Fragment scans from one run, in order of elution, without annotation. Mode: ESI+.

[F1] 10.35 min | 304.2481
(53.003,7.0)
(55.055,12.3)
(69.070,83.6)
(111.117,100.0)
(199.168,10.9)

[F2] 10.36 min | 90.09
(70.065,10.3)
(72.081,100.0)
(90.091,51.2)

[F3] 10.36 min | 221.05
(105.033,7.4)
(119.030,9.4)
(130.066,34.6)
(132.045,35.5)
(137.041,10.3)
(138.979,11.4)
(156.990,7.1)
(158.061,20.9)
(175.088,32.6)
(221.047,100.0)

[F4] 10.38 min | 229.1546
(58.065,10.3)
(60.081,6.1)
(70.065,93.1)
(96.081,8.2)
(132.065,3.9)
(142.086,26.8)
(229.153,100.0)

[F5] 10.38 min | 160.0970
(58.065,3.5)
(70.065,48.4)
(72.081,3.1)
(88.075,8.8)
(96.081,7.9)
(114.091,29.3)
(116.047,10.3)
(133.084,10.5)
(142.087,11.8)
(160.097,100.0)

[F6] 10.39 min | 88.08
(70.065,60.3)
(71.049,2.9)
(88.076,100.0)

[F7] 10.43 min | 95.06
(53.998,100.0)
(54.034,73.9)
(68.050,15.3)
(95.060,94.7)

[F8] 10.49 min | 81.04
(53.998,35.0)
(54.034,100.0)

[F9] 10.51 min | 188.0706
(57.045,21.7)
(70.065,52.6)
(86.060,37.2)
(91.054,22.9)
(114.055,100.0)
(118.065,50.6)
(123.965,20.6)
(144.139,26.5)
(146.060,48.3)
(188.071,24.5)

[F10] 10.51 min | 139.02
(56.965,100.0)
(93.045,4.0)
(121.039,8.9)

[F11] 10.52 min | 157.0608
(56.965,6.2)
(81.045,7.5)
(82.052,39.6)
(83.061,36.3)
(111.055,100.0)
(111.092,8.1)
(130.065,11.8)
(157.061,30.6)

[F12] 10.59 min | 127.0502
(81.045,100.0)
(85.051,10.8)
(99.055,5.3)
(127.051,20.6)

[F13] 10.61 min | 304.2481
(53.003,5.7)
(55.055,10.7)
(69.070,80.8)
(111.116,100.0)
(199.169,12.8)

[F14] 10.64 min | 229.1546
(58.065,8.9)
(60.081,4.9)
(70.065,100.0)
(96.081,7.2)
(114.055,4.5)
(132.065,4.6)
(142.086,25.0)
(229.153,91.8)

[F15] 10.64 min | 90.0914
(70.065,10.2)
(72.081,100.0)
(90.091,51.9)

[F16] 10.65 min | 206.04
(53.039,7.5)
(104.049,15.7)
(132.045,94.4)
(178.050,100.0)
(189.073,10.3)
(206.044,82.9)

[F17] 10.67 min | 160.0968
(55.055,1.8)
(58.065,11.9)
(60.081,1.4)
(70.065,5.4)
(72.081,4.7)
(88.075,17.8)
(100.075,11.1)
(101.060,2.5)
(114.091,5.5)
(160.097,100.0)

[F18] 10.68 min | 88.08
(53.003,4.9)
(70.065,100.0)

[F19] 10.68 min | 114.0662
(86.060,2.5)
(86.071,12.0)
(104.081,1.7)
(114.067,100.0)

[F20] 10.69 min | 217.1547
(56.050,5.6)
(67.055,8.6)
(84.081,95.6)
(86.096,4.8)
(114.128,4.4)
(130.087,10.0)
(130.124,6.7)
(175.145,9.5)
(217.153,100.0)

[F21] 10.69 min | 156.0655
(69.034,7.7)
(70.065,11.6)
(87.044,5.5)
(112.040,100.0)
(138.091,14.0)
(156.065,98.7)

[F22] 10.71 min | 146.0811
(82.065,66.2)
(100.075,100.0)
(146.080,46.5)

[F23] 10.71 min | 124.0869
(56.050,19.7)
(81.045,6.4)
(82.052,5.7)
(83.060,57.1)
(95.061,4.6)
(96.068,10.0)
(97.076,6.2)
(109.063,2.5)
(124.087,100.0)

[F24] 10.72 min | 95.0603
(53.998,100.0)
(54.034,59.4)
(68.050,22.1)
(95.060,89.3)

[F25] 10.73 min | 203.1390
(58.066,5.7)
(72.045,10.0)
(98.060,6.0)
(100.075,100.0)
(126.091,11.1)
(203.138,42.3)

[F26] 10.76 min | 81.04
(53.998,36.4)
(54.034,100.0)

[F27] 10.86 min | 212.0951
(53.002,2.1)
(58.065,16.2)
(59.049,2.9)
(70.065,0.7)
(72.081,12.7)
(88.075,3.9)
(90.091,7.8)
(123.011,13.3)
(168.068,4.4)
(212.096,100.0)

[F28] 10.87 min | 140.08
(56.965,7.6)
(95.060,38.4)
(96.068,100.0)
(98.984,6.1)
(140.082,47.0)

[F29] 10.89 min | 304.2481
(53.003,7.3)
(55.055,13.3)
(69.070,83.5)
(111.116,100.0)
(199.169,10.5)

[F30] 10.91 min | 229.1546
(58.066,10.5)
(60.081,5.7)
(70.065,70.8)
(96.081,7.8)
(114.055,4.1)
(142.086,28.1)
(229.153,100.0)

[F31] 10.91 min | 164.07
(61.011,64.9)
(73.010,11.2)
(87.044,25.9)
(100.024,52.9)
(101.006,11.3)
(105.044,5.8)
(118.035,38.6)
(119.016,34.0)
(123.040,7.7)
(147.048,100.0)

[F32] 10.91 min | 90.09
(70.065,10.4)
(72.081,100.0)
(90.091,48.3)

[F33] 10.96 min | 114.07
(62.967,0.9)
(86.060,4.8)
(86.071,10.5)
(104.081,2.1)
(114.067,100.0)

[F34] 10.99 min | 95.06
(53.998,100.0)
(54.034,68.3)
(68.050,13.4)
(95.060,74.2)

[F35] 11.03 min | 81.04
(53.998,25.4)
(54.034,100.0)

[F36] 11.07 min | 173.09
(70.065,100.0)
(116.071,20.4)
(173.092,30.0)

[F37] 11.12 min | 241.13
(83.061,17.5)
(96.068,7.0)
(109.076,25.2)
(119.019,8.1)
(124.086,100.0)
(136.087,10.2)
(170.093,33.6)
(195.126,8.1)
(224.102,46.1)
(241.132,13.1)

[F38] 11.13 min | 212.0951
(53.002,2.0)
(58.065,14.9)
(59.049,2.7)
(72.081,11.3)
(88.075,3.6)
(90.091,8.3)
(123.011,11.3)
(141.021,0.8)
(168.068,4.3)
(212.096,100.0)

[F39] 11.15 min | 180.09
(56.965,100.0)
(97.991,8.4)
(116.002,13.9)
(134.012,5.3)
(138.066,5.0)
(180.089,35.5)

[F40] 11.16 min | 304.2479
(53.002,5.0)
(55.054,11.1)
(69.070,69.4)
(111.116,100.0)
(199.169,10.7)

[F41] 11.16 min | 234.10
(55.018,4.5)
(62.929,36.4)
(144.993,8.1)
(169.871,5.7)
(187.883,100.0)
(198.077,16.9)
(210.900,51.5)
(216.086,4.2)

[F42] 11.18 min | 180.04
(56.965,100.0)
(97.991,9.2)
(116.002,15.2)
(138.066,5.0)

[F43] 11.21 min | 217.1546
(56.050,6.2)
(70.065,4.2)
(84.081,100.0)
(130.087,33.7)
(154.123,4.5)
(217.156,32.8)

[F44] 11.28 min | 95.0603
(53.998,100.0)
(54.034,69.1)
(68.050,7.1)
(95.060,63.0)

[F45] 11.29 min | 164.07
(60.081,10.0)
(73.010,10.8)
(82.014,4.3)
(100.024,100.0)
(105.044,10.6)
(118.035,65.0)
(119.016,48.7)
(123.041,10.1)
(141.051,11.4)
(147.048,21.5)

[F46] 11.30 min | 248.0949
(53.039,18.1)
(55.055,10.3)
(79.054,71.8)
(83.049,44.8)
(95.049,15.1)
(107.049,100.0)
(135.044,15.0)
(153.054,14.8)
(171.064,46.6)
(231.069,66.1)

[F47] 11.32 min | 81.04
(53.998,35.1)
(54.034,100.0)

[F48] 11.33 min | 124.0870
(56.050,5.9)
(80.050,3.3)
(83.061,21.0)
(96.081,2.8)
(97.076,4.7)
(107.060,2.8)
(112.150,2.4)
(124.087,100.0)

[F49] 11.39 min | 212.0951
(53.002,2.0)
(58.065,14.4)
(59.049,2.3)
(70.065,0.9)
(72.081,10.4)
(88.075,3.4)
(90.091,7.4)
(123.011,12.8)
(168.069,3.4)
(212.096,100.0)

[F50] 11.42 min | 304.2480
(53.002,7.0)
(55.054,14.6)
(69.070,86.8)
(111.116,100.0)
(199.169,10.8)

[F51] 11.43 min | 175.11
(56.050,9.9)
(70.065,25.8)
(84.081,46.4)
(112.076,100.0)
(175.108,8.3)

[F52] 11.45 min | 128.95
(56.050,10.5)
(84.081,100.0)

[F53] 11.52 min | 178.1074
(58.066,14.2)
(59.073,7.8)
(60.081,15.8)
(71.013,1.0)
(73.028,8.5)
(101.023,1.1)
(102.091,20.7)
(119.034,13.1)
(132.101,3.9)
(178.108,100.0)

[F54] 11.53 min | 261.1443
(58.065,32.3)
(59.073,5.2)
(60.081,6.2)
(84.044,12.7)
(86.060,6.2)
(100.075,8.8)
(132.065,7.1)
(215.140,35.8)
(243.097,7.2)
(261.145,100.0)

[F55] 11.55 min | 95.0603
(53.998,100.0)
(54.034,47.3)
(68.050,17.0)
(95.060,90.9)

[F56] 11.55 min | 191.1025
(56.050,13.9)
(62.060,47.7)
(84.044,100.0)
(128.071,30.0)
(130.050,6.0)
(173.092,5.0)
(174.077,34.5)
(191.104,15.2)

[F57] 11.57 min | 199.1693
(53.002,11.6)
(55.054,16.5)
(69.070,100.0)
(111.116,57.4)

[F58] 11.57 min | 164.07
(100.024,100.0)
(118.035,65.3)
(123.040,17.4)
(141.051,10.2)

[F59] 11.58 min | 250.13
(69.034,4.0)
(81.034,28.9)
(87.044,10.0)
(98.060,30.2)
(160.967,27.8)
(163.000,6.2)
(187.021,5.1)
(196.099,8.6)
(232.119,100.0)

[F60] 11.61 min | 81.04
(53.998,36.0)
(54.034,100.0)

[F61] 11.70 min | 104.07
(57.034,57.1)
(58.066,100.0)
(86.060,59.4)
(104.070,63.7)

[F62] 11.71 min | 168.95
(62.982,8.1)
(81.896,6.5)
(100.075,38.3)
(102.078,5.4)
(123.055,46.6)
(128.953,100.0)

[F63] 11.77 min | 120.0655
(56.050,56.3)
(74.060,100.0)
(102.055,5.1)
(102.091,5.5)
(120.065,10.0)

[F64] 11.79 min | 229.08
(70.065,100.0)
(132.065,11.8)

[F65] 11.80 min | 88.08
(57.045,6.1)
(70.065,35.1)
(71.061,100.0)

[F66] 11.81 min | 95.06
(53.998,100.0)
(54.034,62.5)
(68.050,16.1)
(95.060,94.7)

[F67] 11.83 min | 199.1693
(53.003,5.6)
(55.055,14.4)
(69.070,100.0)
(83.086,5.7)
(111.116,64.9)

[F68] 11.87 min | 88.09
(57.045,5.8)
(70.065,27.4)
(71.061,100.0)
(88.087,63.1)

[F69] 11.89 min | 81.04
(53.998,40.9)
(54.034,100.0)

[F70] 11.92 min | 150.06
(58.995,13.1)
(62.990,4.9)
(87.026,4.3)
(94.065,4.5)
(105.001,100.0)
(133.032,60.8)
(150.057,8.1)

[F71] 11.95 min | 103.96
(57.034,20.3)
(58.066,100.0)
(62.982,23.8)
(86.060,22.0)

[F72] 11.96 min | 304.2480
(53.003,4.5)
(55.054,12.6)
(69.070,80.3)
(111.116,100.0)
(199.168,12.0)

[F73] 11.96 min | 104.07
(57.034,10.8)
(58.065,100.0)
(62.982,22.3)
(86.060,29.8)
(104.070,37.9)

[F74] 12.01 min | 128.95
(56.050,11.1)
(83.061,100.0)

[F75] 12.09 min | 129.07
(56.050,10.8)
(83.061,100.0)

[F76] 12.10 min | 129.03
(56.050,10.7)
(83.061,100.0)

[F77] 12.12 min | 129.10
(56.050,11.5)
(83.061,100.0)

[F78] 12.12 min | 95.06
(53.998,100.0)
(54.034,54.4)
(68.050,17.6)
(95.060,63.5)

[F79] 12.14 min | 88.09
(70.065,25.3)
(71.061,100.0)
(88.087,59.2)

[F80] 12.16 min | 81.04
(53.998,28.4)
(54.034,100.0)

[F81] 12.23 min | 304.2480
(53.003,5.7)
(55.054,11.6)
(69.070,80.7)
(111.116,100.0)
(199.168,12.7)

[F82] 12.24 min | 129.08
(56.050,12.9)
(83.061,100.0)

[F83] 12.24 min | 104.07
(58.066,100.0)
(62.982,37.1)
(86.060,9.4)
(104.070,37.1)

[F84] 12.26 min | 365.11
(185.043,56.1)
(203.053,100.0)

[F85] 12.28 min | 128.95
(56.050,11.0)
(83.061,100.0)

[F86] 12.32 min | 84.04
(56.050,100.0)
(72.050,6.2)

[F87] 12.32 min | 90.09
(70.065,11.9)
(72.081,100.0)
(90.091,41.8)

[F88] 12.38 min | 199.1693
(53.003,11.1)
(55.055,15.3)
(69.070,100.0)
(111.117,76.7)

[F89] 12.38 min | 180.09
(56.965,100.0)
(85.028,8.1)
(97.991,11.5)
(105.033,4.6)
(116.002,16.6)

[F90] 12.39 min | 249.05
(56.050,6.0)
(58.995,65.9)
(100.021,79.4)
(116.017,27.8)
(128.953,5.7)
(146.027,19.4)
(162.022,7.6)
(191.041,34.1)
(203.050,100.0)
(249.053,12.6)

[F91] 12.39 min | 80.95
(53.998,36.2)
(54.034,100.0)
(80.948,18.3)

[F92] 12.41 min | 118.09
(55.055,91.7)
(56.050,75.9)
(59.049,29.6)
(72.081,33.5)
(83.049,30.1)
(100.075,37.9)
(101.060,100.0)

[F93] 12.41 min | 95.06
(53.998,100.0)
(54.034,69.1)
(68.050,6.5)
(95.060,70.6)

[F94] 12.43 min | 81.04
(53.998,30.4)
(54.034,100.0)

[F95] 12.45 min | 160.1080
(55.054,31.3)
(56.050,12.5)
(59.049,3.6)
(60.056,9.9)
(82.065,8.7)
(83.049,10.2)
(100.076,64.7)
(101.060,52.4)
(118.086,2.6)
(160.108,100.0)

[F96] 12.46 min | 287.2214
(53.003,7.1)
(55.055,18.2)
(69.070,100.0)
(111.116,97.2)

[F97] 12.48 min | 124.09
(82.945,17.6)
(83.061,26.4)
(124.087,100.0)

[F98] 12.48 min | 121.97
(80.948,100.0)
(95.060,33.8)
(111.988,5.6)

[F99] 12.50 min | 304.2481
(53.003,6.5)
(55.054,11.2)
(69.070,72.0)
(111.116,100.0)
(199.168,13.0)

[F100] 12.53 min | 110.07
(56.050,24.8)
(81.045,6.6)
(83.061,77.9)
(93.044,41.1)
(110.072,100.0)

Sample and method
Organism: Homo sapiens
Acquired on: Q Exactive
Sample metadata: clinical group: resistant hypertension patients; smoking: NonSmoker; extract: chloroform/methanol/water (1:3:1); method: pHILIC, Q Exactive, positive mode MS/MS; material: urine
Dataset: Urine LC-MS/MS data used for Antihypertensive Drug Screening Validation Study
